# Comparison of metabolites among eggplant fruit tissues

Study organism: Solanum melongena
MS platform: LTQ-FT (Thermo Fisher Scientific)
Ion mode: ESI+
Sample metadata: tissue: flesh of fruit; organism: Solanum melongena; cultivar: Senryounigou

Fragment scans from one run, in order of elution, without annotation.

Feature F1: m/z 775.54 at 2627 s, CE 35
261.37, 127
281.10, 225
405.15, 126
444.52, 131
519.24, 136
571.61, 181
613.53, 381
662.49, 112
697.86, 221
703.86, 117
721.55, 167
739.48, 340
757.52, 1000
758.50, 151

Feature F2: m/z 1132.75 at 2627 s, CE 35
665.35, 31
1043.53, 36
1083.80, 22
1101.47, 1000

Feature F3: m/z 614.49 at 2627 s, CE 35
333.51, 88
335.40, 134
337.30, 105
477.13, 82
489.37, 115
503.56, 210
521.50, 423
522.62, 177
529.49, 99
539.57, 331
543.44, 92
557.60, 105
595.48, 1000
596.50, 403

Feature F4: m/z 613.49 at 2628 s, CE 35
335.32, 178
337.51, 106
397.41, 80
450.26, 143
489.43, 166
503.44, 287
517.43, 86
521.54, 413
522.67, 126
539.52, 230
543.57, 80
557.52, 135
595.54, 1000
596.47, 330

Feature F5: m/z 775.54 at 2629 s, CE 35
281.16, 244
335.39, 228
341.23, 193
351.56, 158
371.11, 269
461.43, 165
571.08, 320
595.61, 250
613.59, 1000
615.24, 297
721.49, 232
739.38, 951
744.02, 233
757.29, 465

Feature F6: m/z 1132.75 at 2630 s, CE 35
665.42, 41
892.39, 29
1043.57, 26
1101.45, 1000

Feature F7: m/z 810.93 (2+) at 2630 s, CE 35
665.79, 134
666.40, 203
679.91, 617
680.57, 427
722.63, 256
736.42, 833
737.16, 1000
788.22, 348
793.74, 155
1065.45, 131
1066.48, 113
1164.57, 298
1165.60, 181
1221.64, 161

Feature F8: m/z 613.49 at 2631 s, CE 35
335.50, 105
337.43, 112
369.45, 83
399.30, 114
451.41, 89
489.49, 99
503.52, 279
521.45, 365
522.47, 146
539.48, 328
540.54, 138
557.61, 122
595.53, 1000
596.60, 356

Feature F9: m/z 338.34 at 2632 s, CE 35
149.28, 77
163.23, 67
177.16, 66
198.23, 51
212.26, 52
226.25, 84
240.43, 72
254.31, 59
268.30, 91
282.36, 71
303.32, 760
304.32, 202
321.37, 1000
322.47, 193

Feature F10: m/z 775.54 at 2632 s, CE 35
277.49, 191
341.17, 219
390.82, 149
405.52, 180
407.20, 232
613.66, 1000
679.55, 232
697.14, 189
697.98, 178
720.78, 233
721.63, 706
739.31, 683
756.50, 211
757.44, 717

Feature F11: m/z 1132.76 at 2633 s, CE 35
665.42, 30
1043.64, 21
1083.77, 22
1101.50, 1000
1102.62, 26

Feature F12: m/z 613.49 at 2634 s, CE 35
335.35, 124
337.48, 191
397.48, 89
449.29, 84
450.41, 150
451.55, 107
489.52, 111
503.38, 233
521.47, 395
522.56, 182
539.46, 298
577.50, 90
595.53, 1000
596.56, 267

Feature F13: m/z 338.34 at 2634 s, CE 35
121.10, 52
135.23, 56
149.21, 81
163.27, 57
177.26, 53
198.19, 52
226.35, 66
240.30, 71
254.29, 77
268.34, 60
303.37, 728
304.42, 151
321.33, 1000
322.35, 207

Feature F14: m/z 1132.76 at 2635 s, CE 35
665.35, 28
1043.48, 68
1101.49, 1000

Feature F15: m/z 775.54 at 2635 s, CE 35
281.06, 174
405.51, 249
479.36, 175
502.88, 229
613.66, 718
614.43, 238
641.57, 189
703.68, 144
721.61, 443
739.39, 315
745.58, 179
757.00, 1000
757.60, 530
758.38, 147

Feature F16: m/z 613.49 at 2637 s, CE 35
261.24, 106
335.39, 148
337.40, 156
399.43, 157
449.42, 132
489.50, 108
503.43, 383
521.54, 500
522.55, 201
539.41, 312
543.40, 115
557.33, 109
595.52, 1000
596.53, 270

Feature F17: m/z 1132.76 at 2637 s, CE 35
892.37, 21
1043.51, 33
1083.56, 20
1101.53, 1000
1102.62, 27

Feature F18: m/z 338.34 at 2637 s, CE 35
135.11, 59
149.15, 66
163.22, 53
191.32, 47
198.28, 56
226.24, 66
240.25, 56
254.42, 77
268.26, 65
282.34, 49
303.42, 604
304.46, 160
321.36, 1000
322.36, 208

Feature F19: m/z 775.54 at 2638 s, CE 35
281.16, 288
405.34, 286
429.09, 289
603.64, 197
611.37, 346
613.57, 746
627.55, 231
641.30, 225
655.15, 249
659.67, 230
679.21, 205
721.71, 338
742.31, 207
757.55, 1000

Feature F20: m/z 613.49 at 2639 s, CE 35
335.38, 164
337.43, 85
399.37, 82
451.33, 99
475.48, 124
489.48, 153
503.46, 193
521.54, 331
522.47, 185
529.52, 85
539.45, 322
577.69, 97
595.55, 1000
596.60, 314

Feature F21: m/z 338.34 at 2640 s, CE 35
135.16, 69
149.24, 72
163.23, 56
198.32, 51
212.27, 60
226.36, 65
240.30, 69
254.27, 96
268.34, 67
282.34, 52
303.38, 633
304.45, 181
321.34, 1000
322.35, 197

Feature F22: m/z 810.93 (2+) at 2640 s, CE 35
665.89, 222
666.56, 104
680.04, 1000
680.99, 166
722.53, 146
736.39, 872
737.04, 842
737.96, 103
788.10, 247
793.32, 109
1065.49, 141
1164.58, 334
1165.56, 205
1221.68, 148

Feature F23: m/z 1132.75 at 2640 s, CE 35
665.42, 25
1043.40, 39
1101.49, 1000
1102.52, 35

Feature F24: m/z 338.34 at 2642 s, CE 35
135.18, 50
149.23, 59
163.20, 55
177.35, 59
184.30, 56
212.22, 56
226.40, 62
240.29, 75
254.38, 79
268.46, 61
303.40, 641
304.44, 209
321.30, 1000
322.38, 185

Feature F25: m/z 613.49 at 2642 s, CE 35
335.25, 104
337.44, 94
399.41, 101
450.42, 128
451.54, 146
475.28, 115
489.49, 110
503.35, 135
521.50, 393
522.62, 97
539.60, 232
540.60, 90
595.49, 1000
596.47, 279

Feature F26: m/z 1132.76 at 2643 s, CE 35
665.41, 27
892.41, 20
1043.59, 32
1083.80, 23
1101.49, 1000
1102.53, 26

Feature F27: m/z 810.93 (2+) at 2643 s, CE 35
665.85, 211
666.68, 130
680.11, 842
680.99, 117
722.66, 200
736.42, 1000
737.15, 986
738.15, 110
788.13, 223
793.41, 91
1065.60, 170
1164.58, 211
1165.67, 204
1221.60, 135

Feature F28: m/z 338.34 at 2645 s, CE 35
135.23, 55
149.20, 70
163.31, 48
177.28, 48
212.30, 59
226.31, 56
240.40, 67
254.36, 97
268.38, 67
282.37, 48
303.38, 599
304.41, 208
321.34, 1000
322.35, 211

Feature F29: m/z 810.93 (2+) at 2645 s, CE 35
665.90, 197
666.64, 159
680.11, 1000
681.13, 168
722.65, 236
727.72, 137
736.45, 983
737.18, 975
787.91, 170
788.62, 182
1065.62, 184
1164.64, 232
1165.65, 223
1221.64, 141

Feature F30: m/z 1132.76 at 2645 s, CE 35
1043.57, 55
1101.49, 1000
1102.44, 27

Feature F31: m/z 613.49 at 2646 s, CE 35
335.35, 155
337.30, 113
355.34, 99
449.14, 104
450.23, 198
503.54, 206
521.47, 338
522.50, 201
539.41, 251
540.52, 120
557.61, 90
577.39, 91
595.58, 1000
596.54, 331

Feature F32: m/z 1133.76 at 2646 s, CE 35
665.33, 20
1043.58, 22
1044.39, 20
1101.49, 1000
1102.54, 495

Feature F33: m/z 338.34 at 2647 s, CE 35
149.26, 87
163.27, 58
184.36, 51
191.37, 49
212.33, 57
226.34, 81
240.36, 68
254.27, 63
268.38, 76
282.31, 48
303.37, 685
304.49, 140
321.37, 1000
322.45, 223

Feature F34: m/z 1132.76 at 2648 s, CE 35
665.40, 25
892.48, 30
1043.26, 44
1083.60, 36
1101.45, 1000

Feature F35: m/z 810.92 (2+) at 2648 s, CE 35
666.15, 144
680.11, 478
681.19, 85
722.68, 146
736.61, 1000
737.60, 156
788.68, 79
793.23, 78
1065.66, 84
1066.53, 61
1164.67, 183
1165.65, 96
1221.70, 78
1222.64, 76

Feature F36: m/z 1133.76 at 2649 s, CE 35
665.57, 22
1043.52, 25
1044.65, 30
1101.43, 1000
1102.53, 379

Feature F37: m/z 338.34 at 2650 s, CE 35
135.16, 65
149.19, 63
163.16, 72
198.27, 64
212.30, 54
226.25, 84
240.28, 86
254.36, 81
268.42, 86
282.39, 51
303.38, 765
304.37, 173
321.31, 1000
322.32, 218

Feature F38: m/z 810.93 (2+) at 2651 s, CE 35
666.13, 223
679.79, 374
680.48, 324
722.70, 187
736.62, 1000
737.64, 243
788.20, 228
789.03, 75
793.24, 90
1065.56, 101
1164.61, 199
1165.64, 109
1221.66, 101
1222.74, 78

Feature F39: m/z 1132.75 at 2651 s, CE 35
665.32, 39
1043.63, 26
1083.65, 24
1101.51, 1000
1102.60, 31

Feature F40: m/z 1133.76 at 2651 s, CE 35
666.52, 21
1043.60, 36
1044.47, 22
1101.50, 1000
1102.63, 520

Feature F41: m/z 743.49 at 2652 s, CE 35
317.44, 62
335.41, 170
570.77, 88
571.54, 1000
585.35, 76
598.51, 116
599.35, 174
600.47, 72
602.07, 91
603.19, 92
607.26, 69
636.43, 87
656.02, 417
725.21, 120

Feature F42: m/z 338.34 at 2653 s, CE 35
135.15, 68
149.18, 87
163.24, 62
170.16, 54
177.16, 55
212.29, 56
226.21, 81
240.36, 84
254.26, 67
268.39, 72
303.39, 643
304.40, 155
321.35, 1000
322.42, 195

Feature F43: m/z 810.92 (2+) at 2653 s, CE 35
665.92, 95
666.55, 132
679.80, 318
680.60, 431
722.73, 194
727.72, 125
736.59, 1000
737.54, 218
788.14, 186
793.48, 149
1065.53, 71
1164.59, 203
1165.52, 111
1221.57, 87

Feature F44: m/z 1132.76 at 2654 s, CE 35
665.49, 37
1043.10, 23
1043.76, 32
1101.55, 1000

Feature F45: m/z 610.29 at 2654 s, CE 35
195.18, 163
236.22, 89
365.20, 117
366.33, 38
368.31, 100
395.29, 35
397.23, 1000
398.30, 219
436.24, 108
448.23, 864
449.42, 213
577.38, 218
578.35, 89
592.36, 44

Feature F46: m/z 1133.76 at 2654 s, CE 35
1043.45, 45
1044.53, 42
1101.51, 1000
1102.53, 505

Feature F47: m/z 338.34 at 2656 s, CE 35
135.21, 56
149.18, 89
163.28, 67
198.31, 60
212.32, 54
226.30, 57
240.33, 83
254.37, 56
268.32, 50
282.40, 72
303.37, 702
304.42, 173
321.29, 1000
322.29, 229

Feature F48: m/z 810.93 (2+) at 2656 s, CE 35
666.08, 333
680.08, 776
681.09, 225
722.61, 238
736.40, 1000
737.15, 725
738.10, 88
788.10, 219
793.35, 105
1065.67, 132
1164.65, 378
1165.63, 219
1221.60, 179
1222.57, 106

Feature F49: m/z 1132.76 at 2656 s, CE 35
665.31, 47
1043.38, 45
1101.43, 1000
1102.48, 28

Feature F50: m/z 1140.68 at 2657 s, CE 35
914.58, 31
1010.72, 40
1053.69, 33
1054.71, 25
1081.65, 1000
1082.65, 639
1083.66, 229
1084.75, 58
1111.66, 49
1112.67, 21
1121.71, 413
1122.72, 226
1123.62, 107

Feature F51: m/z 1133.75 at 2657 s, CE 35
665.27, 21
1043.79, 48
1044.61, 25
1101.47, 1000
1102.51, 542

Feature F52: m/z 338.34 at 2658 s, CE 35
135.19, 45
149.20, 68
163.16, 64
177.29, 58
212.11, 68
226.30, 69
240.33, 65
254.26, 88
268.29, 71
282.39, 68
303.39, 669
304.39, 178
321.35, 1000
322.47, 244

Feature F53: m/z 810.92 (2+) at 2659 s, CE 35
666.17, 161
680.08, 565
681.18, 130
722.41, 76
723.10, 64
736.66, 1000
737.58, 214
788.07, 165
788.99, 65
793.59, 71
1065.58, 82
1164.62, 214
1165.64, 90
1221.63, 102

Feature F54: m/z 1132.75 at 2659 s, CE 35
665.40, 33
1043.39, 41
1101.44, 1000
1102.46, 33

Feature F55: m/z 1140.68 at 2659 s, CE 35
914.63, 26
1010.50, 58
1011.64, 36
1053.61, 36
1054.56, 32
1081.67, 1000
1082.72, 693
1083.75, 210
1084.66, 63
1111.55, 35
1121.68, 363
1122.66, 248
1123.71, 83
1124.76, 33

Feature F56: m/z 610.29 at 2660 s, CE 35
195.07, 135
236.17, 85
365.40, 141
366.32, 55
368.23, 93
397.26, 1000
398.28, 205
436.07, 126
448.30, 944
449.30, 203
450.39, 36
577.34, 217
578.37, 69
592.19, 33

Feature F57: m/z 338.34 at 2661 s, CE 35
149.24, 81
163.22, 63
184.33, 56
191.28, 48
212.16, 82
226.26, 48
240.38, 79
254.32, 48
268.40, 76
282.38, 61
303.36, 669
304.43, 155
321.35, 1000
322.44, 205

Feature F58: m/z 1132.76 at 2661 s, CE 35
665.16, 51
1043.51, 84
1101.48, 1000
1102.35, 32

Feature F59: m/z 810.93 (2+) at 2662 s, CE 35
665.88, 90
666.63, 61
679.88, 387
680.68, 275
722.65, 101
736.65, 1000
737.54, 207
788.16, 119
793.29, 101
1065.66, 76
1164.63, 165
1165.67, 90
1221.71, 80
1222.65, 69

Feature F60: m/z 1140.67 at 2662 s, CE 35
879.64, 25
1010.58, 56
1011.69, 35
1053.72, 24
1054.71, 24
1081.65, 1000
1082.68, 469
1083.67, 166
1084.81, 47
1111.85, 20
1121.70, 367
1122.70, 229
1123.67, 60
1124.83, 25

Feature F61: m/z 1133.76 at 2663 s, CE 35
1044.52, 22
1101.50, 1000
1102.65, 383

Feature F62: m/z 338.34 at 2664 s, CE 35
135.14, 72
149.29, 84
163.30, 61
198.30, 64
212.18, 61
226.26, 77
240.33, 75
254.28, 80
268.35, 65
282.33, 48
303.36, 698
304.39, 161
321.36, 1000
322.37, 217

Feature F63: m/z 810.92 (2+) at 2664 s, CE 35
666.11, 173
680.15, 611
681.16, 81
722.59, 121
727.61, 47
736.69, 1000
737.54, 175
788.14, 147
793.63, 62
1065.69, 80
1164.61, 185
1165.54, 108
1221.61, 91
1222.62, 47

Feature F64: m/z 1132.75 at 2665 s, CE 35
665.47, 35
1043.42, 53
1101.45, 1000
1102.35, 59

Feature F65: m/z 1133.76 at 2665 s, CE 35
665.31, 25
1043.42, 30
1044.55, 22
1101.47, 1000
1102.49, 589

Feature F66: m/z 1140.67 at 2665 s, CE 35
1010.48, 35
1011.61, 26
1053.74, 43
1081.66, 1000
1082.65, 500
1083.62, 206
1084.79, 58
1111.89, 38
1112.87, 22
1121.69, 316
1122.76, 183
1123.76, 69
1124.80, 33

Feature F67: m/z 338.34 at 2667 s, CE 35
135.16, 53
149.21, 80
163.22, 59
198.24, 57
212.20, 58
226.21, 47
240.25, 80
254.30, 66
268.39, 75
282.49, 58
303.32, 646
304.36, 190
321.32, 1000
322.40, 237

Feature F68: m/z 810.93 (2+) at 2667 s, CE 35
666.13, 200
667.15, 57
679.86, 361
680.63, 430
722.61, 164
736.62, 1000
737.66, 193
788.19, 172
793.31, 69
1065.57, 126
1164.64, 203
1165.66, 125
1221.66, 90
1222.68, 73

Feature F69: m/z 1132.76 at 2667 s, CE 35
665.44, 24
1043.49, 42
1083.56, 23
1101.48, 1000
1102.51, 35

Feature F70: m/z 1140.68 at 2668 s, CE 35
1010.76, 30
1011.76, 28
1053.70, 24
1054.56, 20
1081.66, 1000
1082.72, 498
1083.69, 227
1084.84, 51
1121.73, 368
1122.70, 215
1123.73, 69
1124.70, 29

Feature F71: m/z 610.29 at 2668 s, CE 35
195.13, 160
236.19, 100
365.20, 115
366.28, 55
368.28, 102
396.50, 112
397.30, 997
398.29, 231
436.28, 154
448.24, 1000
449.27, 241
450.34, 54
577.28, 262
578.30, 64

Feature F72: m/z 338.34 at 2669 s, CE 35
135.14, 68
149.25, 97
163.26, 64
177.22, 67
191.27, 59
198.31, 63
212.29, 67
226.26, 73
240.31, 103
268.36, 70
303.35, 749
304.44, 144
321.35, 1000
322.36, 221

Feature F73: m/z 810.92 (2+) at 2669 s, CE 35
666.15, 329
679.81, 646
680.45, 421
681.05, 141
722.67, 246
736.41, 1000
737.17, 812
788.17, 291
793.12, 141
1065.52, 139
1164.59, 358
1165.60, 222
1221.61, 158
1222.65, 108

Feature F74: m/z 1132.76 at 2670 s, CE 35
665.38, 24
1043.57, 45
1101.48, 1000
1102.60, 30

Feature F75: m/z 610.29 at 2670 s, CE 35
174.21, 40
195.16, 166
236.15, 67
365.17, 94
366.36, 45
368.47, 84
397.19, 1000
398.29, 211
399.35, 39
436.26, 141
448.28, 828
449.29, 205
577.30, 183
578.39, 85

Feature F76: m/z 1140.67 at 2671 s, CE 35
914.64, 27
1010.62, 63
1011.65, 32
1053.62, 48
1081.63, 1000
1082.68, 626
1083.71, 249
1084.72, 37
1111.64, 39
1121.65, 409
1122.67, 245
1123.74, 119
1124.86, 26

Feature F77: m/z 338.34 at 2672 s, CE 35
135.18, 50
149.09, 77
177.24, 54
198.32, 47
212.25, 64
226.38, 53
240.35, 106
254.36, 74
268.42, 60
282.28, 67
303.36, 732
304.38, 149
321.32, 1000
322.43, 217

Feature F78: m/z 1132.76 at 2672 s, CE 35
665.31, 52
887.74, 25
892.32, 24
1043.47, 40
1083.82, 20
1101.50, 1000
1102.37, 48

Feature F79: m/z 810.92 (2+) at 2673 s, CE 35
666.05, 202
680.07, 948
681.17, 165
722.36, 147
723.09, 205
727.90, 99
736.41, 942
737.06, 1000
788.30, 317
1065.47, 138
1164.62, 347
1165.57, 225
1221.66, 179
1222.72, 84

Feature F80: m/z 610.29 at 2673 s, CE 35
195.20, 163
236.22, 62
365.22, 126
368.19, 121
395.36, 49
396.41, 72
397.31, 886
398.28, 237
436.18, 114
448.24, 1000
449.25, 221
577.34, 224
578.34, 65
592.33, 42

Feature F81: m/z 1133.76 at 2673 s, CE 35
1043.67, 40
1044.61, 22
1101.51, 1000
1102.53, 454

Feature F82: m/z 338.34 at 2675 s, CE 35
135.14, 65
149.23, 63
163.27, 60
177.22, 52
198.23, 41
212.40, 66
226.27, 55
240.39, 66
268.34, 75
282.28, 49
303.36, 722
304.50, 175
321.37, 1000
322.32, 231

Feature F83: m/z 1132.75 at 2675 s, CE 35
665.25, 30
1043.49, 39
1101.45, 1000

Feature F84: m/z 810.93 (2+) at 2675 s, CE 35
666.14, 151
680.08, 590
680.99, 101
722.68, 127
736.63, 1000
737.71, 139
788.09, 125
793.36, 77
1065.54, 82
1066.62, 75
1164.59, 199
1165.61, 149
1221.72, 97
1222.68, 60

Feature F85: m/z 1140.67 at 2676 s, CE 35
1010.77, 33
1011.65, 27
1053.78, 48
1054.78, 25
1081.63, 1000
1082.70, 537
1083.67, 218
1084.66, 41
1111.69, 29
1112.69, 29
1121.71, 450
1122.67, 256
1123.61, 101
1124.75, 32

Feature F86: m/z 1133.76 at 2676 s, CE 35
665.40, 27
1044.44, 24
1083.66, 20
1101.48, 1000
1102.47, 541

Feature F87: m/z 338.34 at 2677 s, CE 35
135.22, 62
149.26, 72
163.16, 61
198.28, 49
212.23, 72
226.32, 70
240.41, 63
254.40, 58
268.40, 54
282.39, 57
303.36, 723
304.48, 155
321.35, 1000
322.38, 201

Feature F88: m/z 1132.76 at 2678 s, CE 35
665.49, 50
892.47, 38
1043.28, 57
1101.53, 1000
1102.54, 21

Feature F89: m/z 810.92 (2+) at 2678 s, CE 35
666.17, 221
680.18, 653
681.11, 100
722.41, 92
736.63, 1000
737.58, 218
788.20, 173
793.24, 71
794.11, 69
1065.49, 67
1164.63, 213
1165.67, 138
1221.69, 106
1222.69, 73

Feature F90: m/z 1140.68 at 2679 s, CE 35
1010.60, 33
1011.70, 25
1054.67, 34
1081.66, 1000
1082.69, 648
1083.70, 212
1084.83, 72
1111.68, 30
1121.78, 465
1122.77, 135
1123.72, 47
1124.82, 22

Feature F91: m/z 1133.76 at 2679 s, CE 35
1043.52, 27
1101.46, 1000
1102.54, 526
